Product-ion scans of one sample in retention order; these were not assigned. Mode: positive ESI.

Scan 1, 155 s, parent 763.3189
{"mass": [115.042, 126.055, 138.049, 145.049, 163.059, 168.066, 173.092, 174.097, 186.078, 204.085, 205.089, 228.132, 241.072, 274.140, 295.097, 329.179, 366.095, 366.142, 367.145, 412.219, 417.219, 431.207, 432.213, 454.218, 501.260, 502.273, 528.189, 532.265, 533.266, 690.240, 704.347, 705.335, 760.419, 761.383], "y": [4, 7, 5, 11, 35, 10, 29, 4, 8, 100, 16, 7, 4, 10, 3, 7, 4, 27, 5, 5, 3, 4, 3, 7, 9, 6, 8, 13, 6, 3, 38, 8, 11, 6]}

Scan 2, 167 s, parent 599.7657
{"mass": [85.029, 101.072, 116.069, 136.075, 137.079, 157.063, 163.063, 175.072, 203.062, 219.130, 234.146, 235.144, 236.144, 248.071, 251.103, 261.135, 263.133, 264.146, 302.099, 320.124, 321.118, 338.126, 345.171, 348.118, 349.126, 362.194, 366.129, 373.084, 401.165, 408.238, 447.186, 465.197, 498.733, 515.211, 548.293, 562.278], "y": [4, 4, 4, 100, 7, 5, 9, 14, 14, 4, 6, 20, 7, 4, 5, 4, 7, 4, 4, 6, 5, 15, 5, 73, 13, 5, 35, 4, 4, 4, 5, 6, 6, 4, 4, 4]}

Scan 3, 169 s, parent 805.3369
{"mass": [84.083, 129.104, 130.105, 159.073, 173.095, 197.132, 204.085, 213.089, 219.072, 226.117, 229.118, 235.112, 244.086, 244.126, 245.131, 270.090, 319.141, 344.132, 355.156, 373.168, 374.105, 400.153, 433.175, 434.182, 438.237, 470.218, 472.237, 477.255, 486.215, 585.247, 602.139, 612.176, 754.321, 786.151, 791.319, 805.337], "y": [5, 41, 6, 5, 6, 7, 21, 7, 8, 13, 8, 6, 6, 19, 13, 6, 12, 15, 13, 19, 5, 9, 35, 11, 7, 8, 7, 6, 6, 10, 9, 6, 5, 5, 5, 100]}

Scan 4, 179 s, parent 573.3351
{"mass": [86.096, 113.068, 116.072, 129.102, 136.073, 141.105, 144.077, 157.139, 158.092, 175.117, 176.119, 183.109, 185.092, 185.130, 186.095, 198.123, 200.106, 201.123, 205.100, 213.092, 213.128, 215.139, 216.131, 227.103, 234.143, 241.128, 259.139, 270.180, 276.166, 286.180, 298.178, 310.171, 313.187, 372.222, 399.222, 573.335], "y": [17, 6, 6, 6, 5, 6, 8, 5, 14, 38, 6, 7, 37, 12, 5, 5, 7, 5, 6, 5, 10, 9, 4, 4, 6, 7, 31, 9, 7, 5, 15, 5, 5, 8, 6, 100]}

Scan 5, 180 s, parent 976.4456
{"mass": [126.056, 162.079, 168.079, 188.031, 201.119, 204.080, 205.100, 216.143, 227.017, 227.128, 232.140, 236.113, 245.091, 264.089, 272.164, 275.987, 310.105, 312.138, 326.172, 332.187, 342.132, 343.109, 343.209, 344.201, 373.204, 384.147, 453.174, 454.125, 458.235, 459.239, 506.331, 528.262, 554.278, 707.417, 778.338, 976.450], "y": [5, 3, 4, 3, 3, 4, 3, 4, 4, 3, 4, 4, 4, 3, 5, 4, 3, 4, 3, 3, 3, 4, 8, 5, 4, 3, 3, 3, 5, 3, 4, 4, 3, 3, 3, 100]}

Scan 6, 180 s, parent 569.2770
{"mass": [86.093, 104.052, 116.070, 131.066, 158.091, 160.077, 170.076, 175.116, 185.094, 197.129, 201.086, 202.117, 203.096, 205.072, 207.077, 213.086, 215.087, 215.136, 217.156, 229.150, 230.046, 230.091, 231.099, 233.097, 242.152, 277.164, 312.193, 359.200, 387.142, 389.253, 446.250, 447.232, 463.709, 489.276, 509.207, 567.321], "y": [30, 52, 30, 30, 50, 36, 30, 30, 60, 34, 100, 34, 49, 28, 32, 36, 41, 43, 34, 27, 45, 28, 56, 98, 44, 30, 41, 32, 27, 30, 43, 36, 29, 69, 28, 27]}

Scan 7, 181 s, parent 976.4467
{"mass": [100.041, 127.061, 130.082, 186.085, 190.047, 203.104, 217.124, 246.056, 253.192, 257.099, 302.209, 303.209, 309.093, 326.143, 330.164, 343.203, 345.183, 354.142, 366.146, 379.107, 411.128, 458.237, 587.250, 654.284, 698.353, 739.190, 763.287, 893.848, 976.457], "y": [8, 7, 6, 6, 6, 6, 6, 6, 6, 7, 20, 6, 9, 7, 6, 11, 6, 6, 8, 6, 6, 6, 6, 7, 7, 6, 6, 7, 100]}

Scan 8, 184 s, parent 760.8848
{"mass": [86.098, 130.050, 185.125, 189.094, 204.095, 207.061, 213.123, 215.139, 217.080, 218.045, 219.135, 240.136, 268.161, 296.132, 300.090, 329.184, 336.095, 342.131, 343.127, 360.140, 395.154, 413.166, 414.167, 431.175, 432.192, 444.241, 444.272, 461.745, 498.231, 558.276, 599.261, 601.253, 646.286, 670.300, 758.353, 759.355], "y": [6, 6, 6, 6, 7, 7, 9, 7, 8, 6, 11, 39, 7, 6, 7, 7, 7, 39, 7, 26, 7, 100, 15, 62, 7, 7, 6, 6, 8, 13, 10, 6, 7, 14, 12, 11]}

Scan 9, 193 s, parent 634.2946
{"mass": [129.099, 147.112, 169.059, 186.078, 187.103, 209.092, 213.100, 215.138, 216.144, 229.144, 235.105, 243.112, 249.127, 259.091, 260.205, 263.097, 275.164, 300.153, 310.183, 316.104, 318.150, 329.177, 333.177, 336.101, 342.128, 357.144, 359.197, 376.149, 403.151, 407.211, 421.171, 454.169, 515.241, 617.288, 632.252, 632.348], "y": [9, 13, 7, 8, 8, 7, 8, 100, 16, 9, 50, 9, 11, 8, 9, 16, 7, 8, 13, 8, 12, 7, 9, 7, 8, 8, 7, 8, 7, 9, 21, 7, 8, 7, 10, 10]}

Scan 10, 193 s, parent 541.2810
{"mass": [104.052, 110.072, 123.052, 132.103, 136.074, 147.110, 169.097, 185.130, 187.143, 188.144, 200.139, 201.120, 203.069, 207.061, 213.125, 215.138, 217.118, 227.099, 240.119, 240.181, 245.141, 249.096, 258.141, 263.156, 268.156, 271.137, 279.088, 310.172, 314.168, 379.092, 408.140, 456.224, 463.116, 480.193, 496.320, 502.287], "y": [6, 8, 6, 7, 9, 13, 7, 6, 100, 5, 8, 8, 8, 6, 15, 26, 9, 8, 6, 6, 6, 6, 10, 6, 9, 6, 6, 34, 11, 9, 7, 6, 6, 7, 6, 6]}

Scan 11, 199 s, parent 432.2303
{"mass": [86.096, 102.054, 120.079, 129.103, 130.066, 130.085, 142.125, 147.114, 173.129, 185.165, 186.120, 187.107, 187.144, 199.108, 201.123, 203.137, 204.136, 213.160, 215.137, 216.136, 217.133, 225.121, 227.101, 240.135, 243.131, 245.127, 249.118, 258.143, 276.164, 301.148, 318.176, 329.181, 340.181, 387.182, 396.230, 405.196], "y": [34, 13, 9, 24, 9, 15, 18, 36, 17, 100, 8, 8, 28, 68, 18, 13, 29, 15, 56, 9, 26, 11, 69, 10, 9, 16, 9, 9, 10, 31, 28, 22, 8, 8, 10, 9]}

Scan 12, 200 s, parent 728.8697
{"mass": [144.101, 175.118, 177.054, 187.109, 191.121, 213.126, 219.116, 276.129, 297.189, 310.166, 316.092, 325.186, 343.206, 349.160, 350.129, 363.165, 391.162, 396.225, 407.228, 430.211, 431.219, 453.251, 487.261, 515.296, 516.289, 543.289, 544.292, 591.300, 591.802, 619.816, 620.313, 620.808, 667.392, 671.356, 672.369, 728.866], "y": [8, 16, 18, 14, 25, 14, 10, 24, 25, 8, 10, 12, 46, 10, 9, 9, 8, 10, 8, 16, 8, 12, 12, 11, 12, 30, 17, 18, 15, 42, 17, 12, 8, 14, 15, 100]}

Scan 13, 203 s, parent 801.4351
{"mass": [185.131, 201.086, 203.102, 204.104, 215.140, 243.134, 286.175, 308.156, 314.172, 326.168, 352.099, 357.218, 358.227, 370.200, 379.188, 387.223, 397.203, 399.209, 399.258, 415.219, 417.221, 468.238, 486.255, 487.259, 498.296, 500.310, 510.293, 528.304, 529.303, 554.321, 571.351, 581.334, 599.341, 600.343, 799.360, 801.432], "y": [19, 16, 70, 15, 14, 31, 31, 13, 13, 11, 11, 29, 14, 20, 11, 20, 55, 11, 11, 71, 13, 21, 50, 18, 15, 17, 35, 59, 17, 13, 13, 24, 100, 37, 24, 16]}

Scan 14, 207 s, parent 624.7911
{"mass": [157.133, 185.127, 622.028, 623.032], "y": [9, 10, 100, 17]}

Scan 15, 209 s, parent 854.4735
{"mass": [187.113, 204.101, 228.136, 243.114, 268.081, 274.088, 300.189, 314.144, 328.163, 336.114, 340.160, 341.223, 352.101, 356.198, 427.236, 441.262, 442.208, 450.199, 469.281, 510.276, 527.292, 538.268, 539.267, 540.311, 554.335, 555.162, 555.287, 556.291, 580.321, 623.348, 634.326, 640.358, 651.350, 668.371, 669.382, 854.464], "y": [13, 7, 7, 8, 18, 10, 10, 10, 12, 9, 9, 9, 9, 17, 7, 9, 13, 7, 7, 14, 17, 25, 10, 9, 8, 7, 46, 17, 11, 12, 7, 14, 43, 100, 25, 21]}

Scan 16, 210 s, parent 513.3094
{"mass": [86.098, 102.054, 116.069, 123.047, 126.058, 129.106, 136.075, 143.120, 171.078, 171.114, 183.148, 187.072, 187.107, 190.048, 197.130, 200.143, 206.102, 211.138, 215.140, 216.142, 228.136, 229.156, 230.159, 240.133, 251.149, 287.157, 308.195, 313.226, 314.219, 341.209, 369.192, 370.239, 411.240, 428.261, 429.261, 481.272], "y": [22, 11, 14, 11, 11, 10, 11, 46, 11, 72, 10, 12, 11, 13, 16, 17, 13, 12, 52, 11, 100, 18, 10, 18, 11, 20, 10, 35, 11, 13, 12, 12, 24, 88, 11, 13]}

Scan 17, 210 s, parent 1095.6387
{"mass": [97.032, 132.077, 138.045, 182.044, 193.095, 204.084, 208.056, 209.071, 281.144, 334.094, 357.131, 369.098, 376.211, 416.198, 456.209, 469.285, 473.196, 486.205, 504.247, 547.151, 586.286, 653.298, 670.388, 736.045, 743.838, 813.315, 998.362, 1005.681, 1095.637], "y": [6, 5, 6, 6, 6, 8, 7, 5, 7, 10, 6, 6, 6, 6, 6, 6, 7, 7, 5, 7, 5, 7, 5, 5, 5, 5, 6, 5, 100]}

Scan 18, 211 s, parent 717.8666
{"mass": [136.076, 169.062, 186.087, 187.090, 190.053, 198.121, 199.181, 208.061, 226.119, 227.176, 228.136, 229.153, 234.142, 271.177, 272.180, 299.173, 300.169, 334.093, 335.196, 352.106, 396.220, 450.223, 524.275, 568.787, 569.279, 625.319, 677.341, 717.869], "y": [3, 7, 100, 13, 4, 3, 4, 6, 8, 4, 4, 3, 5, 15, 4, 54, 7, 4, 9, 4, 4, 13, 3, 16, 11, 4, 3, 16]}

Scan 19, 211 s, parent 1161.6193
{"mass": [250.103, 292.099, 336.106, 349.119, 352.111, 366.139, 368.184, 369.117, 399.121, 439.176, 460.279, 484.096, 527.211, 539.199, 555.307, 563.294, 564.290, 565.268, 574.298, 589.230, 589.328, 599.352, 615.152, 663.177, 670.174, 702.276, 724.272, 735.419, 787.270, 823.907, 943.971, 986.656, 1071.405, 1121.003, 1156.196, 1161.619], "y": [8, 9, 6, 7, 7, 12, 6, 6, 7, 7, 6, 6, 7, 9, 6, 8, 6, 5, 8, 6, 8, 7, 6, 6, 6, 6, 6, 6, 7, 6, 6, 6, 6, 7, 7, 100]}

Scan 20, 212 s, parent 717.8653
{"mass": [151.037, 158.096, 169.062, 186.087, 187.093, 203.104, 207.111, 208.058, 215.136, 226.117, 234.145, 244.123, 271.176, 281.162, 299.170, 300.168, 313.075, 334.095, 335.181, 336.185, 351.202, 357.163, 357.207, 379.204, 396.224, 450.220, 451.220, 455.256, 507.252, 549.288, 568.788, 569.291, 612.238, 677.348, 688.266, 717.860], "y": [8, 5, 7, 100, 6, 7, 8, 7, 5, 12, 5, 4, 9, 4, 42, 10, 7, 8, 7, 4, 4, 4, 5, 4, 4, 6, 5, 4, 4, 8, 11, 6, 4, 5, 6, 7]}

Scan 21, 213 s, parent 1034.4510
{"mass": [114.066, 129.076, 172.066, 204.081, 208.068, 286.105, 314.213, 316.085, 374.129, 403.257, 417.113, 430.148, 454.185, 527.158, 545.174, 545.215, 614.194, 614.253, 632.216, 647.352, 697.224, 698.233, 715.003, 715.248, 716.247, 733.241, 786.278, 787.279, 788.280, 804.296, 805.275, 881.349, 917.371, 918.374, 919.398, 1030.882], "y": [6, 7, 7, 9, 6, 8, 7, 6, 11, 6, 7, 22, 7, 8, 14, 8, 8, 6, 11, 7, 12, 13, 6, 23, 10, 11, 100, 34, 17, 28, 11, 6, 25, 17, 13, 6]}

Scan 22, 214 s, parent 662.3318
{"mass": [86.091, 116.067, 131.113, 144.066, 145.053, 174.061, 187.110, 200.140, 201.125, 203.104, 204.101, 213.124, 215.147, 219.062, 228.136, 229.155, 231.166, 244.094, 245.123, 247.073, 247.133, 257.108, 274.102, 284.155, 284.202, 287.141, 295.181, 299.173, 344.189, 374.219, 386.204, 484.207, 545.239, 546.249, 660.380, 662.334], "y": [9, 13, 8, 8, 8, 12, 8, 8, 19, 12, 10, 12, 11, 9, 9, 100, 12, 13, 9, 18, 13, 8, 10, 11, 8, 9, 10, 12, 8, 8, 13, 9, 12, 9, 17, 15]}

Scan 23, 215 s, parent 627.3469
{"mass": [129.101, 136.078, 175.119, 177.058, 187.107, 189.088, 197.129, 199.109, 200.101, 205.089, 211.147, 212.106, 215.137, 216.141, 217.117, 228.132, 229.160, 239.101, 243.098, 243.135, 244.136, 244.173, 245.125, 249.162, 310.172, 328.191, 338.168, 345.224, 346.220, 401.240, 457.222, 458.239, 474.288, 475.194, 571.249, 624.039], "y": [13, 16, 10, 16, 23, 8, 13, 10, 8, 7, 8, 10, 53, 13, 11, 7, 7, 8, 13, 100, 24, 9, 7, 9, 16, 8, 9, 10, 10, 8, 14, 10, 7, 8, 9, 27]}

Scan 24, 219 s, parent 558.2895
{"mass": [86.097, 116.069, 129.067, 155.079, 159.089, 160.081, 162.055, 163.057, 171.116, 174.130, 177.053, 190.049, 191.053, 192.069, 201.120, 205.096, 208.059, 209.061, 215.081, 215.140, 216.143, 227.175, 231.094, 233.099, 243.136, 246.185, 270.080, 272.165, 279.131, 280.076, 316.080, 334.093, 351.203, 352.106, 392.228, 413.259], "y": [5, 6, 6, 5, 4, 6, 92, 14, 5, 4, 5, 100, 5, 5, 4, 14, 66, 7, 6, 5, 4, 4, 5, 5, 6, 4, 6, 6, 5, 10, 11, 20, 5, 11, 4, 4]}

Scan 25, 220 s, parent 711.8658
{"mass": [185.163, 203.120, 213.160, 229.154, 230.157, 231.117, 328.188, 711.865], "y": [13, 4, 10, 100, 14, 3, 3, 3]}

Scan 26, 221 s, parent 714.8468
{"mass": [185.164, 213.161, 229.153, 230.157, 231.119, 711.867], "y": [10, 11, 100, 12, 5, 5]}

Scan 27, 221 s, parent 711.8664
{"mass": [185.163, 208.057, 213.160, 229.153, 230.155, 328.190], "y": [17, 7, 15, 100, 10, 6]}

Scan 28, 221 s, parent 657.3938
{"mass": [86.098, 120.082, 136.076, 147.076, 148.081, 153.106, 171.112, 177.056, 183.115, 199.102, 200.139, 201.117, 201.142, 207.064, 228.134, 229.118, 229.139, 235.103, 260.160, 282.182, 284.193, 285.156, 312.192, 317.182, 331.087, 341.218, 370.247, 380.233, 381.213, 398.239, 399.244, 430.266, 483.330, 511.325, 584.344, 657.396], "y": [6, 4, 4, 36, 3, 5, 8, 5, 6, 4, 100, 7, 12, 4, 62, 5, 11, 6, 11, 4, 6, 8, 5, 6, 4, 11, 6, 3, 3, 22, 7, 11, 5, 7, 5, 4]}

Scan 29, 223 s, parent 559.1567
{"mass": [87.058, 109.027, 110.072, 120.079, 136.076, 162.054, 163.058, 190.051, 191.055, 208.059, 209.063, 217.082], "y": [4, 3, 4, 4, 6, 100, 9, 29, 3, 11, 3, 5]}

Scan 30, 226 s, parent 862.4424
{"mass": [111.055, 115.038, 116.070, 177.054, 189.102, 190.050, 192.061, 203.113, 204.092, 207.066, 208.063, 213.126, 226.113, 227.097, 255.201, 263.140, 268.082, 297.196, 310.090, 316.081, 342.152, 353.102, 358.115, 369.115, 413.187, 430.132, 446.141, 468.248, 477.269, 510.252, 583.290, 632.256, 775.402, 838.039, 860.373, 862.444], "y": [4, 4, 5, 10, 4, 9, 6, 5, 8, 11, 7, 5, 5, 4, 4, 5, 4, 4, 5, 6, 4, 4, 4, 4, 4, 4, 4, 4, 5, 4, 4, 4, 4, 5, 6, 100]}

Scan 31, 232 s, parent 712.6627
{"mass": [86.095, 120.079, 129.106, 157.133, 158.136, 173.060, 177.053, 185.128, 185.170, 186.135, 187.102, 195.070, 199.100, 208.061, 215.140, 229.108, 229.151, 272.169, 276.138, 284.159, 284.194, 285.203, 310.219, 343.207, 352.106, 355.250, 360.158, 380.218, 431.223, 458.237, 564.313, 595.246, 630.286, 631.293, 701.325, 710.278], "y": [15, 7, 13, 63, 11, 6, 11, 100, 8, 13, 9, 6, 6, 16, 6, 8, 8, 7, 6, 7, 20, 6, 7, 11, 9, 6, 7, 6, 6, 20, 7, 9, 39, 10, 23, 9]}

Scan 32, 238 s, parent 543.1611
{"mass": [86.099, 102.052, 110.070, 116.071, 120.085, 129.098, 131.074, 136.077, 146.060, 147.064, 147.114, 159.085, 162.056, 163.038, 174.055, 175.118, 184.073, 185.127, 185.164, 187.149, 190.053, 191.075, 192.064, 203.076, 203.104, 203.135, 207.067, 213.159, 215.140, 228.098, 239.170, 252.132, 270.146, 300.087, 330.194, 463.172], "y": [4, 5, 10, 10, 10, 4, 3, 6, 100, 10, 5, 6, 26, 3, 30, 7, 7, 5, 6, 7, 9, 4, 24, 4, 4, 4, 5, 6, 19, 4, 5, 4, 5, 5, 4, 5]}

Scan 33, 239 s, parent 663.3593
{"mass": [102.053, 147.112, 175.069, 177.050, 187.106, 187.146, 188.147, 201.120, 203.121, 207.065, 213.117, 215.139, 216.141, 229.118, 229.152, 233.166, 261.165, 263.139, 302.166, 303.191, 330.185, 358.149, 360.227, 383.240, 385.169, 401.241, 413.219, 443.256, 447.265, 448.246, 473.237, 495.270, 558.318, 643.388, 660.280, 661.394], "y": [7, 8, 7, 9, 8, 65, 9, 9, 16, 11, 7, 100, 19, 9, 16, 13, 17, 10, 15, 8, 7, 7, 13, 7, 8, 9, 7, 13, 17, 8, 8, 8, 9, 8, 10, 23]}

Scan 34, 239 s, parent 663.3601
{"mass": [86.096, 130.086, 173.095, 177.055, 185.122, 187.110, 187.145, 188.154, 201.123, 203.116, 207.064, 208.069, 213.123, 215.140, 217.119, 229.150, 253.093, 261.158, 269.095, 282.190, 300.083, 302.170, 303.172, 343.201, 344.191, 346.240, 386.156, 411.268, 415.257, 417.194, 429.253, 447.230, 448.265, 661.273, 661.346, 661.390], "y": [10, 8, 6, 16, 6, 9, 65, 7, 11, 9, 6, 7, 7, 100, 8, 16, 7, 22, 6, 7, 7, 24, 8, 6, 8, 7, 6, 7, 7, 6, 10, 6, 13, 6, 9, 19]}

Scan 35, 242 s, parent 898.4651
{"mass": [99.040, 136.076, 148.064, 177.056, 187.098, 192.058, 207.058, 208.069, 217.113, 229.154, 230.162, 231.097, 231.165, 260.110, 313.083, 316.079, 336.113, 341.183, 346.218, 352.101, 369.184, 373.210, 402.228, 404.139, 425.163, 454.264, 460.252, 472.277, 515.159, 547.132, 586.381, 672.227, 894.438, 895.391, 895.505, 898.463], "y": [4, 6, 4, 5, 4, 4, 9, 8, 5, 100, 15, 4, 7, 8, 4, 6, 5, 4, 4, 6, 5, 12, 4, 4, 4, 4, 7, 11, 7, 5, 7, 4, 6, 4, 5, 4]}

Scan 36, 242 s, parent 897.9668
{"mass": [146.062, 172.098, 175.111, 190.051, 192.056, 207.065, 208.061, 213.127, 228.126, 229.115, 229.153, 230.157, 260.116, 270.140, 334.080, 345.121, 346.215, 348.167, 352.102, 369.108, 373.154, 373.209, 467.767, 472.278, 478.297, 514.773, 544.160, 620.283, 710.858, 889.940, 893.395, 893.439, 894.424, 895.262, 896.417, 897.971], "y": [5, 4, 4, 7, 5, 10, 5, 4, 4, 7, 100, 18, 7, 4, 7, 4, 4, 4, 5, 5, 4, 6, 4, 8, 4, 4, 5, 5, 4, 4, 7, 4, 6, 4, 4, 9]}

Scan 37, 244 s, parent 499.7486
{"mass": [86.095, 104.051, 120.081, 129.106, 130.090, 136.075, 147.112, 157.106, 157.135, 173.127, 175.123, 177.055, 183.147, 185.126, 185.164, 197.167, 201.123, 202.127, 209.074, 211.144, 212.104, 215.134, 229.121, 229.158, 231.118, 256.146, 263.132, 272.101, 278.160, 322.203, 380.143, 391.239, 392.178, 466.236, 483.253, 493.224], "y": [14, 10, 22, 17, 9, 23, 29, 10, 15, 11, 10, 21, 10, 17, 10, 9, 100, 9, 9, 9, 13, 10, 27, 15, 9, 9, 17, 13, 18, 9, 22, 10, 9, 11, 9, 10]}

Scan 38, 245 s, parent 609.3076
{"mass": [110.072, 120.082, 121.084, 143.119, 156.075, 177.054, 177.102, 185.165, 187.071, 187.104, 201.122, 205.096, 206.099, 207.066, 215.133, 229.152, 243.113, 244.161, 255.143, 260.197, 262.118, 263.120, 279.146, 307.141, 357.263, 368.159, 368.226, 372.176, 381.193, 398.200, 418.161, 430.151, 496.234, 496.290, 576.253, 609.307], "y": [13, 39, 10, 8, 55, 12, 100, 13, 8, 9, 12, 66, 14, 10, 17, 9, 9, 11, 21, 8, 85, 18, 9, 8, 9, 9, 15, 8, 26, 7, 8, 8, 8, 19, 10, 12]}

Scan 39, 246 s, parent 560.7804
{"mass": [86.096, 116.067, 132.101, 133.110, 136.075, 159.075, 177.104, 186.089, 192.104, 201.124, 215.135, 223.106, 224.107, 229.153, 230.157, 231.171, 232.174, 249.125, 251.102, 269.125, 270.107, 285.155, 287.131, 305.187, 333.181, 370.174, 380.145, 381.150, 398.169, 399.163, 446.262, 469.242, 493.229, 497.237, 498.240, 558.251], "y": [16, 9, 56, 8, 8, 9, 8, 14, 38, 15, 11, 100, 17, 26, 11, 45, 9, 8, 85, 11, 22, 9, 27, 34, 41, 13, 90, 18, 60, 14, 13, 10, 18, 18, 7, 8]}

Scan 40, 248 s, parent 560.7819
{"mass": [86.097, 129.103, 132.101, 136.079, 173.132, 183.111, 186.085, 192.103, 193.108, 200.140, 201.127, 213.091, 215.134, 223.107, 224.116, 228.130, 229.152, 230.154, 231.169, 243.141, 251.102, 287.132, 305.187, 306.186, 333.181, 370.174, 380.145, 381.145, 398.165, 400.174, 406.191, 446.266, 452.220, 493.225, 494.230, 497.235], "y": [17, 10, 32, 13, 15, 13, 14, 59, 12, 10, 11, 17, 12, 100, 18, 12, 35, 16, 25, 9, 68, 25, 61, 16, 54, 14, 58, 17, 41, 13, 9, 27, 10, 12, 10, 12]}

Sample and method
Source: Mus musculus
Instrument: maXis
Health: healthy
Material: colon
Treatment: gavage of Glycocholic acid
Extract: methanol-water (7:3)
Method: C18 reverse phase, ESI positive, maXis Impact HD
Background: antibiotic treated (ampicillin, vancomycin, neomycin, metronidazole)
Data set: Antibiotic Mice All Tissue
Tags: Antibiotics, Bile Acids, Mice tissue
Repository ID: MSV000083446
